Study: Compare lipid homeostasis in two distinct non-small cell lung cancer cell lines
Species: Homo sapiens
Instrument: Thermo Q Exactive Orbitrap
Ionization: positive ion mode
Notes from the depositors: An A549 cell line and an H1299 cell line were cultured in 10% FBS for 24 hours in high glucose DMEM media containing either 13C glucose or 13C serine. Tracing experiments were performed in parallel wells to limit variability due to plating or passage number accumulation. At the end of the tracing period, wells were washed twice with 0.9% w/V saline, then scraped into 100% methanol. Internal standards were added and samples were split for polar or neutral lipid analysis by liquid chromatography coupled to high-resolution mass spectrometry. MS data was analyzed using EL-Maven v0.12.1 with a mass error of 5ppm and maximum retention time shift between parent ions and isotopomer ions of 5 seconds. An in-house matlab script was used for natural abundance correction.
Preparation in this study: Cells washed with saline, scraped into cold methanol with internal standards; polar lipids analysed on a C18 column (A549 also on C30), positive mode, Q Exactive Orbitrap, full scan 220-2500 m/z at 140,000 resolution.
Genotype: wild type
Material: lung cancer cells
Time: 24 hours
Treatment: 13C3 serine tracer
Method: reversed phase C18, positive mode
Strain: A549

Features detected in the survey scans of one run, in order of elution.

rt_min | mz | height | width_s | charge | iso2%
11.91 | 822.5403 | 1.5e6 | 12 | 1 | -
11.91 | 636.4146 | 1.2e6 | 5 | 2 | -
11.91 | 601.4849 | 9.8e5 | 17 | 1 | -
11.91 | 677.5260 | 8.5e5 | 9 | - | -
11.91 | 498.3829 | 7.2e5 | 14 | - | -
11.91 | 645.4189 | 6.6e5 | 3 | - | -
11.91 | 866.5260 | 6.3e5 | 12 | - | -
11.91 | 682.6529 | 6.0e5 | 29 | - | -
11.91 | 867.5853 | 5.1e5 | 9 | - | -
11.91 | 652.6496 | 4.0e5 | 4 | - | -
11.92 | 812.6936 | 2.1e6 | 7 | 1 | -
11.92 | 489.4144 | 1.8e6 | 31 | - | -
11.92 | 889.5699 | 1.2e6 | 11 | 1 | -
11.92 | 366.1079 | 7.6e5 | 20 | - | -
11.92 | 1517.9241 | 6.7e5 | 5 | 1 | -
11.92 | 724.6033 | 6.0e5 | 7 | - | -
11.92 | 891.5428 | 6.0e5 | 3 | - | -
11.92 | 268.9977 | 5.9e5 | 19 | - | -
11.92 | 857.6722 | 5.8e5 | 10 | - | -
11.92 | 811.5426 | 4.9e5 | 5 | - | -
11.94 | 752.5167 | 2.4e6 | 5 | 1 | -
11.94 | 810.6797 | 2.2e6 | 6 | 1 | -
11.94 | 560.5003 | 1.8e6 | 5 | 1 | -
11.94 | 828.6909 | 1.5e6 | 6 | - | -
11.94 | 876.5697 | 1.4e6 | 7 | 1 | -
11.94 | 562.5074 | 1.1e6 | 5 | - | -
11.94 | 850.6743 | 1.0e6 | 5 | - | -
11.94 | 831.6319 | 7.4e5 | 6 | - | -
11.94 | 589.5179 | 6.3e5 | 6 | - | -
11.94 | 830.6981 | 5.6e5 | 4 | - | -
11.94 | 396.4190 | 4.3e5 | 3 | - | -
11.95 | 778.5339 | 2.1e6 | 8 | - | -
11.95 | 538.5189 | 2.0e6 | 5 | 1 | -
11.95 | 540.5249 | 1.3e6 | 4 | - | -
11.96 | 1542.1498 | 1.9e6 | 4 | 1 | -
11.96 | 1496.0443 | 1.8e6 | 4 | 1 | -
11.96 | 765.5329 | 1.6e6 | 7 | - | -
11.96 | 814.5071 | 1.3e6 | 5 | 1 | 45
11.96 | 1526.0521 | 1.1e6 | 3 | 1 | -
11.96 | 1523.0876 | 7.5e5 | 4 | - | -
11.96 | 794.7223 | 6.2e5 | 14 | - | -
11.96 | 841.5280 | 6.1e5 | 4 | - | -
11.96 | 391.2828 | 5.2e5 | 17 | - | -
11.98 | 1504.0660 | 2.7e6 | 5 | 1 | -
11.98 | 807.6553 | 2.6e6 | 5 | - | -
11.98 | 607.5070 | 2.4e6 | 5 | 1 | -
11.98 | 757.0502 | 2.3e6 | 3 | - | -
11.98 | 1491.1184 | 1.7e6 | 4 | 1 | 37
11.98 | 1452.1357 | 1.7e6 | 4 | 1 | -
11.98 | 1506.1512 | 1.7e6 | 5 | 1 | -
11.98 | 471.4036 | 1.5e6 | 86 | - | -
11.98 | 774.5318 | 1.2e6 | 4 | - | -
11.98 | 714.5023 | 1.2e6 | 6 | - | -
11.98 | 508.2816 | 1.1e6 | 5 | - | -
11.98 | 786.4794 | 9.3e5 | 4 | - | -
11.98 | 920.5551 | 9.0e5 | 4 | - | -
11.98 | 385.2726 | 8.8e5 | 6 | - | -
11.98 | 243.2210 | 5.1e5 | 7 | - | -
11.99 | 1194.8170 | 1.4e6 | 6 | 1 | -
11.99 | 1500.1284 | 1.2e6 | 3 | 1 | -
11.99 | 762.5274 | 9.2e5 | 11 | - | -
11.99 | 981.8576 | 8.0e5 | 6 | 1 | -
11.99 | 1514.0562 | 7.8e5 | 6 | 1 | -
11.99 | 540.3023 | 4.5e5 | 6 | - | -
12.00 | 776.5169 | 1.5e6 | 5 | - | -
12.00 | 845.5969 | 1.4e6 | 12 | - | -
12.00 | 777.5216 | 1.4e6 | 4 | - | -
12.00 | 551.5021 | 9.8e5 | 7 | - | -
12.00 | 531.4609 | 6.5e5 | 29 | - | -
12.00 | 495.4396 | 6.3e5 | 4 | - | -
12.02 | 814.5720 | 1.5e6 | 6 | - | -
12.02 | 1502.0492 | 1.5e6 | 5 | - | -
12.03 | 502.2918 | 2.3e6 | 5 | - | -
12.03 | 712.5705 | 1.6e6 | 5 | 1 | -
12.03 | 846.5990 | 1.4e6 | 16 | 1 | -
12.03 | 764.5548 | 1.4e6 | 4 | - | -
12.03 | 884.6142 | 1.1e6 | 8 | - | -
12.03 | 1569.1662 | 9.6e5 | 9 | - | -
12.03 | 668.6173 | 7.7e5 | 5 | - | -
12.05 | 1424.0468 | 1.1e6 | 6 | - | -
12.05 | 266.2832 | 9.2e5 | 7 | - | -
12.05 | 559.5079 | 7.4e5 | 3 | - | -
12.05 | 253.1819 | 3.9e5 | 4 | - | -
12.06 | 757.6197 | 2.4e6 | 4 | 1 | -
12.07 | 1594.1707 | 2.1e6 | 5 | - | -
12.09 | 1536.1240 | 1.6e6 | 12 | - | -
12.09 | 1444.0641 | 1.3e6 | 4 | - | -
12.09 | 1442.0569 | 1.2e6 | 4 | - | -
12.11 | 220.7619 | 2.2e6 | 7 | - | -
12.11 | 2302.7209 | 1.8e6 | 3 | - | -
12.11 | 858.5532 | 1.4e6 | 8 | - | -
12.11 | 1553.1643 | 1.4e6 | 7 | - | -
12.11 | 219.9814 | 1.0e6 | 8 | - | -
12.11 | 1524.0853 | 6.6e5 | 5 | - | -
12.13 | 691.5979 | 2.2e6 | 7 | - | -
12.13 | 1535.1176 | 2.1e6 | 10 | - | -
12.13 | 1504.1649 | 1.6e6 | 7 | - | -
12.14 | 712.5249 | 2.7e6 | 7 | - | -
12.14 | 779.5550 | 2.3e6 | 7 | 2 | -
12.14 | 1543.6464 | 1.6e6 | 5 | - | -
12.14 | 399.7682 | 1.4e6 | 8 | - | -
12.14 | 739.5864 | 1.2e6 | 16 | - | -
12.14 | 585.5213 | 7.9e5 | 5 | - | -
12.16 | 609.5220 | 2.7e6 | 7 | 1 | -
12.16 | 1508.1626 | 1.1e6 | 5 | - | -
12.17 | 1468.0736 | 1.7e6 | 5 | - | -
12.17 | 1470.0812 | 1.3e6 | 3 | - | -
12.17 | 390.2753 | 7.8e5 | 7 | - | -
12.18 | 794.5054 | 1.9e6 | 5 | - | -
12.18 | 840.5232 | 1.7e6 | 4 | 1 | 43
12.18 | 946.5759 | 1.4e6 | 4 | - | -
12.18 | 1176.3682 | 9.8e5 | 6 | - | -
12.20 | 821.5981 | 1.6e6 | 16 | - | -
12.20 | 882.5983 | 1.3e6 | 5 | - | -
12.20 | 542.5413 | 1.2e6 | 4 | - | -
12.21 | 1175.8662 | 2.3e6 | 3 | - | -
12.21 | 781.5963 | 7.0e5 | 3 | - | -
12.22 | 796.0760 | 2.7e6 | 6 | - | -
12.22 | 1526.1113 | 2.6e6 | 5 | 1 | 67
12.22 | 1504.1293 | 2.5e6 | 8 | 1 | 62
12.22 | 765.5376 | 1.5e6 | 9 | - | -
12.22 | 745.6231 | 9.9e5 | 5 | - | -
12.22 | 209.0112 | 5.8e5 | 6 | - | -
12.24 | 1188.3685 | 1.5e6 | 6 | 2 | -
12.24 | 1201.3780 | 1.2e6 | 7 | 2 | -
12.24 | 1575.1129 | 1.2e6 | 5 | - | -
12.25 | 1621.1944 | 2.0e6 | 9 | - | -
12.25 | 1510.0758 | 1.7e6 | 3 | 1 | -
12.25 | 651.5334 | 1.6e6 | 7 | 1 | -
12.25 | 910.6302 | 1.4e6 | 6 | - | -
12.25 | 789.5189 | 1.2e6 | 5 | - | -
12.25 | 866.5384 | 1.1e6 | 6 | 1 | -
12.25 | 202.1891 | 1.0e6 | 7 | - | -
12.25 | 682.6521 | 5.6e5 | 5 | - | -
12.27 | 848.6165 | 1.2e6 | 17 | - | -
12.27 | 475.3991 | 9.6e5 | 312 | - | -
12.27 | 964.9068 | 7.5e5 | 9 | - | -
12.27 | 202.1933 | 4.6e5 | 3 | - | -
12.27 | 201.5381 | 4.5e5 | 6 | - | -
12.28 | 715.5456 | 1.5e6 | 11 | - | -
12.28 | 843.5829 | 9.9e5 | 12 | - | -
12.28 | 665.6545 | 7.8e5 | 35 | - | -
12.29 | 756.5885 | 1.3e6 | 11 | 1 | -
12.29 | 283.0472 | 1.0e6 | 38 | - | -
12.29 | 1491.1051 | 8.4e5 | 4 | - | -
12.29 | 972.5888 | 7.8e5 | 11 | - | -
12.31 | 1620.1913 | 2.4e6 | 8 | - | -
12.31 | 1601.1274 | 1.9e6 | 7 | 1 | 54
12.31 | 1622.2021 | 1.5e6 | 8 | 1 | -
12.31 | 1494.0876 | 1.5e6 | 9 | 1 | 97
12.31 | 1534.0834 | 1.4e6 | 7 | 1 | -
12.31 | 207.0320 | 1.2e6 | 158 | - | -
12.31 | 706.5367 | 1.2e6 | 16 | - | -
12.31 | 1564.1142 | 1.1e6 | 10 | - | -
12.31 | 1560.1899 | 7.8e5 | 8 | 1 | -
12.31 | 807.5751 | 6.2e5 | 12 | - | -
12.32 | 914.5835 | 1.5e6 | 8 | 1 | -
12.32 | 1600.1245 | 1.1e6 | 11 | - | -
12.32 | 883.6904 | 8.1e5 | 6 | - | -
12.32 | 535.3655 | 4.5e5 | 20 | - | -
12.32 | 214.7077 | 3.7e5 | 5 | - | -
12.33 | 806.5090 | 1.7e6 | 6 | - | -
12.33 | 1518.0841 | 1.6e6 | 6 | 1 | 96
12.33 | 1506.0852 | 4.2e5 | 6 | - | -
12.35 | 1558.0769 | 2.4e6 | 7 | 1 | -
12.35 | 1583.0754 | 1.1e6 | 6 | 1 | -
12.35 | 1005.8549 | 8.6e5 | 45 | - | -
12.35 | 827.5991 | 6.5e5 | 7 | - | -
12.36 | 761.5288 | 1.9e6 | 6 | - | -
12.36 | 869.6468 | 1.3e6 | 7 | 1 | -
12.36 | 1508.0957 | 8.3e5 | 5 | - | -
12.36 | 848.5560 | 7.6e5 | 7 | 1 | -
12.36 | 794.6479 | 5.4e5 | 5 | - | -
12.36 | 597.5234 | 5.2e5 | 5 | - | -
12.36 | 1505.1657 | 5.1e5 | 6 | - | -
12.36 | 419.3149 | 5.1e5 | 308 | - | -
12.36 | 301.1402 | 3.5e5 | 8 | - | -
12.37 | 780.5894 | 1.9e6 | 7 | 1 | -
12.37 | 819.5704 | 1.5e6 | 9 | - | -
12.37 | 821.0839 | 1.1e6 | 7 | - | -
12.37 | 736.5253 | 6.6e5 | 9 | - | -
12.39 | 714.5431 | 2.7e6 | 12 | - | -
12.39 | 886.6311 | 1.4e6 | 8 | 1 | -
12.39 | 698.5076 | 1.3e6 | 6 | 1 | -
12.39 | 882.5977 | 1.2e6 | 6 | - | -
12.39 | 849.6177 | 6.5e5 | 16 | - | -
12.39 | 1598.1102 | 4.9e5 | 6 | - | -
12.39 | 413.2656 | 3.4e5 | 16 | - | -
12.40 | 625.5752 | 1.7e6 | 7 | 1 | -
12.40 | 702.6204 | 1.5e6 | 13 | - | -
12.40 | 846.5976 | 1.4e6 | 15 | - | -
12.40 | 801.6481 | 1.3e6 | 6 | 1 | 40
12.40 | 647.5579 | 1.0e6 | 7 | - | -
12.40 | 847.6137 | 9.2e5 | 23 | - | -
12.40 | 1496.9531 | 8.5e5 | 3 | 1 | 81
12.40 | 283.2624 | 4.9e5 | 40 | - | -
12.40 | 1545.1051 | 4.1e5 | 5 | - | -
12.40 | 1587.1123 | 3.6e5 | 5 | - | -
12.42 | 537.5351 | 2.4e6 | 6 | 1 | -
12.42 | 678.5424 | 2.1e6 | 5 | 1 | 27
